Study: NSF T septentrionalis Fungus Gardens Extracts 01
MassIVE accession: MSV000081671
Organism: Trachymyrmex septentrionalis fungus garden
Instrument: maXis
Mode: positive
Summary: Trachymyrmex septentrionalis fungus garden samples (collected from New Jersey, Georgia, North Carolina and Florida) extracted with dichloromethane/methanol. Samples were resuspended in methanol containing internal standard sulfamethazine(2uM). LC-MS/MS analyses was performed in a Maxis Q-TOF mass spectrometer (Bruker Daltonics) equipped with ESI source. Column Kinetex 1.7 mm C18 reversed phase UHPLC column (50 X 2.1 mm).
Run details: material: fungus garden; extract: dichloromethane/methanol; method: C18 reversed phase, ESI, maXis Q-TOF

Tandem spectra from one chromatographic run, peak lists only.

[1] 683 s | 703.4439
main peaks (>15%): m/z 685.435 686.438 687.449
other peaks (<15%): m/z 355.074 607.401 573.385 685.549 495.259 701.411 373.076 699.930 701.557 299.077 188.102

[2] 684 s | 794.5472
main peaks (>15%): m/z 607.394 551.331 608.391 664.450 552.340 663.456 495.272 491.318
other peaks (<15%): m/z 792.544 792.060 496.196 773.359 791.724 285.283

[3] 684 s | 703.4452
main peaks (>15%): m/z 685.433 355.072 686.438 687.434 350.156
other peaks (<15%): m/z 575.489 287.162 297.180 223.058 359.036 305.156 644.439 700.476 551.330

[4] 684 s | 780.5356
main peaks (>15%): m/z 607.387 551.326 663.446 608.398 495.264 695.511 184.071 552.329 664.447 496.270 777.598
other peaks (<15%): m/z 597.478 645.562 663.502

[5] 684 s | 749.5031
main peaks (>15%): m/z 607.396 495.271 551.329 746.592 484.368 686.426 747.610 553.343 608.395 339.215 552.331 433.199 734.586 595.517

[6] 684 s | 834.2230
main peaks (>15%): m/z 355.069 299.059 285.011 223.064 357.065 173.082 356.071 239.095 429.105 415.035 668.485 225.038 761.419 549.026

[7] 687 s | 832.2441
main peaks (>15%): m/z 355.071 299.061 356.071 225.041 285.005 359.027 415.037 281.050 300.065 221.085 239.094 489.063 504.107 416.037

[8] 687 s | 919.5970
main peaks (>15%): m/z 919.589 641.299 569.219 640.284 642.317
other peaks (<15%): m/z 916.194 582.260 889.573 581.287 185.141 417.261 476.226 808.494 917.734

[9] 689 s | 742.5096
main peaks (>15%): m/z 738.613 742.510 739.623 476.393 500.381 740.624 501.390 475.386
other peaks (<15%): m/z 474.372 686.429 661.764 309.135 281.166 207.097

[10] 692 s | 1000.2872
main peaks (>15%): m/z 355.070 299.060 356.071 371.100 429.086 359.031 372.101 357.072 430.083 341.022 281.055
other peaks (<15%): m/z 373.097 431.087 417.032

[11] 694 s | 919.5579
main peaks (>15%): m/z 919.560 901.551 578.281 902.545 622.280 563.268 591.267 651.272 604.269 569.214 477.266 579.293 883.561 641.292

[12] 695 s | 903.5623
main peaks (>15%): m/z 903.561 520.244 606.281 886.562 429.085 355.068 625.266 623.241 359.024 225.043 591.247 519.233 341.014 576.267

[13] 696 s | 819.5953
main peaks (>15%): m/z 819.602 817.580 759.582 267.110
other peaks (<15%): m/z 426.221 660.518 760.590 483.339 619.460 758.589 816.725 246.069 525.848 787.598

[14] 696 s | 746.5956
main peaks (>15%): m/z 743.560 744.515 408.258 644.380 236.148 512.346 484.353 499.372 575.697 373.143 689.588 281.132 486.376 717.395

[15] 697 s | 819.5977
main peaks (>15%): m/z 819.596 817.568
other peaks (<15%): m/z 299.075 759.614 708.466 325.157 759.448 793.544 690.540 411.234 464.249 789.586 758.605 711.925

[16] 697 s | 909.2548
main peaks (>15%): m/z 355.068 359.024 357.071 299.065 905.570 341.023 429.094 360.041 221.086 239.096 907.677 281.051 430.079 207.029

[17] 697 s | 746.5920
main peaks (>15%): m/z 743.519 485.366 371.741 255.080 319.209 484.366 608.337 731.555 464.235 488.345 277.214 336.155 550.401 620.427

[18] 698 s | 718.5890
main peaks (>15%): m/z 716.569 374.204 715.600 187.150 463.345 716.621 424.335 484.365 715.519 716.708 279.212 438.203 439.334 474.377

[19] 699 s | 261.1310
main peaks (>15%): m/z 261.134 223.161
other peaks (<15%): m/z 180.143

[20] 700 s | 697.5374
main peaks (>15%): m/z 697.531
other peaks (<15%): m/z 419.306 576.520 678.590 289.111 397.429 695.501 526.448 641.508 695.622 304.117 599.508 694.647 329.174

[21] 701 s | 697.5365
main peaks (>15%): m/z 697.539 419.312 597.485
other peaks (<15%): m/z 641.514 637.517 381.328 642.521 377.341 364.280 340.283 679.592 297.197 678.610 288.140

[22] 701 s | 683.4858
main peaks (>15%): m/z 615.495 616.497 551.328 552.326 607.396 608.418 282.275 205.200 495.265 663.439 664.459
other peaks (<15%): m/z 553.330 371.243 497.276

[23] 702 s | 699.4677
main peaks (>15%): m/z 697.531 419.315 641.513 642.507 643.507 679.601 231.186 193.194 359.027
other peaks (<15%): m/z 512.376 359.202 320.293 342.013 373.083

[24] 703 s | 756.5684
main peaks (>15%): m/z 671.521 498.381 672.520 684.550 669.508 756.560 184.075 433.303 670.496
other peaks (<15%): m/z 673.537 641.493 377.321 499.380 752.616

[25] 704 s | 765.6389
main peaks (>15%): m/z 762.618 763.617 765.640 498.373 650.460 502.415 761.606 499.381 500.392 501.401 503.409 762.689
other peaks (<15%): m/z 481.366 607.467

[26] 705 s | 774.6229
main peaks (>15%): m/z 774.623 772.612 333.207 771.596 603.465
other peaks (<15%): m/z 330.146 713.548 342.014 436.345 719.980 303.023 355.062 195.092 425.296

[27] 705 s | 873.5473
main peaks (>15%): m/z 873.546
other peaks (<15%): m/z 294.207 577.458 218.924 254.010 813.439 458.270 758.609 624.505 871.747 329.318 758.569 767.563 798.606

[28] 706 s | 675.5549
main peaks (>15%): m/z 675.558 673.536 365.133 551.343
other peaks (<15%): m/z 265.133 195.134 293.283 309.168 421.325 448.355 353.277 615.551 672.492 509.299

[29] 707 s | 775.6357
main peaks (>15%): m/z 775.638
other peaks (<15%): m/z 773.587 772.580 355.070 688.511 227.196 580.524 281.046 745.525 433.298 432.310 373.105 217.073 419.316

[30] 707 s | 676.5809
main peaks (>15%): m/z 676.576 673.513 495.262 564.365 467.313 674.661
other peaks (<15%): m/z 197.133 607.391 674.509 217.101 551.329 443.276 599.338 643.530

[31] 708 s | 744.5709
main peaks (>15%): m/z 676.587 677.584 742.572
other peaks (<15%): m/z 741.580 236.154 309.241 677.481 379.286 741.544 740.618 683.453 742.714 486.374 499.397

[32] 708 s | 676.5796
main peaks (>15%): m/z 676.583
other peaks (<15%): m/z 365.143 674.659 389.276 199.115 431.341 607.420 599.462 243.211 620.565 575.519 191.142 674.573 337.108

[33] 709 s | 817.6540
main peaks (>15%): m/z 817.654 815.710 671.527 672.523
other peaks (<15%): m/z 815.038 759.613 758.588 760.577 167.075 473.305 706.453 288.212 701.581 815.614

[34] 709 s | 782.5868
main peaks (>15%): m/z 184.073 695.529 782.580 697.531 778.661 575.496 708.554 723.552 696.535 762.594 597.476
other peaks (<15%): m/z 598.491 199.100 780.540

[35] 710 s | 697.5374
main peaks (>15%): m/z 697.535 641.508 576.502 598.494
other peaks (<15%): m/z 638.526 596.473 694.537 357.200 595.461 203.100 317.221 307.204 275.277 419.314

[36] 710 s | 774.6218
main peaks (>15%): m/z 774.631 772.599 357.064 225.061
other peaks (<15%): m/z 355.071 299.056 361.069 374.084 518.313 302.062 505.353 712.538 687.558 699.596

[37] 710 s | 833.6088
main peaks (>15%): m/z 833.610 285.095 831.578
other peaks (<15%): m/z 831.634 719.468 450.274 268.080 565.245 327.066 676.505 831.334 548.377 255.153 327.185

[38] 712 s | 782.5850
main peaks (>15%): m/z 695.521 697.538 780.620 696.516 693.492 679.469 779.628 184.078 507.354 782.587 761.608 524.390 615.510 505.366

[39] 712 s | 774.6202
main peaks (>15%): m/z 774.622 356.091 359.023 341.015
other peaks (<15%): m/z 772.612 285.019 771.590 475.402 329.247 456.351 368.214 257.246 703.523 268.215

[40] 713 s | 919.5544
main peaks (>15%): m/z 919.560 917.714 503.250 917.564 832.547 360.161 901.537 609.463 915.608 565.241 240.950 574.252 575.266 637.474

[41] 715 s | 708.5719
main peaks (>15%): m/z 708.575 474.375 433.320 333.320 446.348 236.147 472.363 574.485 429.316 651.527 659.444 706.794 651.560 447.364

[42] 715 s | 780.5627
main peaks (>15%): m/z 720.607 184.073 721.613 778.591 697.534 356.076 693.498 723.521 695.517 225.039 777.681 709.541 778.714 696.530

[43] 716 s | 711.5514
main peaks (>15%): m/z 711.553 433.330
other peaks (<15%): m/z 708.584 651.528 474.373 709.576 446.343 434.330 709.512 236.148 597.480 607.554 447.364 652.540

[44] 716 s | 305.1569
main peaks (>15%): m/z 305.160
other peaks (<15%): m/z 257.147 217.897 206.085 231.095 261.196

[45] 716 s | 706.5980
main peaks (>15%): m/z 446.347 315.302 333.318 355.076 706.596 474.377 704.977 316.301 352.331 475.382 240.253 399.261 236.145 195.114

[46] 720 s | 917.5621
main peaks (>15%): m/z 639.242 593.271 607.252 640.238 594.277 608.269 900.541 641.241 899.529 533.248 517.225 575.262 606.250 595.243

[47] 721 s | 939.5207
main peaks (>15%): m/z 813.535 535.235 814.533 661.220 835.526 513.219 939.522 618.237 662.224 896.558 530.238 617.234
other peaks (<15%): m/z 558.205 517.233

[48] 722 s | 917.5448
main peaks (>15%): m/z 639.251 640.246 594.274 621.229 899.537 552.235 901.534 917.547
other peaks (<15%): m/z 579.222 593.270 641.236 595.258 547.237 914.691

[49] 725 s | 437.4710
main peaks (>15%): m/z 435.328 185.127 371.162 188.035 435.223 367.239 261.137 217.162 236.050

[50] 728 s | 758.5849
main peaks (>15%): m/z 671.521 758.589 184.074 498.376 672.520 575.504 684.552 669.503
other peaks (<15%): m/z 673.527 685.549 236.148 576.498 496.355 621.486

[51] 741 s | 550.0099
main peaks (>15%): m/z 444.418 232.924 466.740 360.366 213.005 379.144 447.682 396.752 427.715 490.052 463.813 208.842 453.942 494.567

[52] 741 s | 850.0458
main peaks (>15%): m/z 807.996 809.006
other peaks (<15%): m/z 410.918 681.242 648.559 760.909 358.203 701.267 659.094 629.641 848.147 332.946 530.751 717.107

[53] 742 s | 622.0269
main peaks (>15%): m/z 622.032 214.910
other peaks (<15%): m/z 200.969 238.017 554.064 352.924 308.759 450.268 232.989 402.678 477.164 539.995 456.739 490.819

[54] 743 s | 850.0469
main peaks (>15%): m/z 808.001 809.014 850.039 535.694
other peaks (<15%): m/z 247.248 325.839 785.050 238.912 670.955 254.995 563.952 485.049 310.873 503.245

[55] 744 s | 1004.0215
main peaks (>15%): m/z 943.987 809.974
other peaks (<15%): m/z 838.971 249.903 914.408 945.237 325.268 436.264 246.899 944.067 848.878 922.042 215.911 236.916

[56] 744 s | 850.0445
main peaks (>15%): m/z 808.004 808.994 308.921
other peaks (<15%): m/z 654.693 594.264 527.862 313.944 661.308 580.631 812.969 635.177 752.595 379.043 202.978

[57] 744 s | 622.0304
main peaks (>15%): m/z 622.025
other peaks (<15%): m/z 475.274 512.130 495.419 484.837 496.694 359.037 540.002 485.396 425.985 480.757 558.030 413.973 478.343

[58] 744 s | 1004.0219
main peaks (>15%): m/z 943.987 922.035 266.917 278.900
other peaks (<15%): m/z 894.961 621.324 945.017 708.206 853.367 469.163 946.362 944.852 362.922 538.867

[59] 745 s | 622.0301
main peaks (>15%): m/z 622.029 500.738 540.008
other peaks (<15%): m/z 611.587 384.739 468.163 464.055 451.653 436.711 539.052 477.993 415.983 541.013 438.674

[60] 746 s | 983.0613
main peaks (>15%): m/z 922.007 923.003 750.577 924.007
other peaks (<15%): m/z 923.056 826.521 613.421 656.611 230.885 391.099 873.507 739.200 310.866 683.119
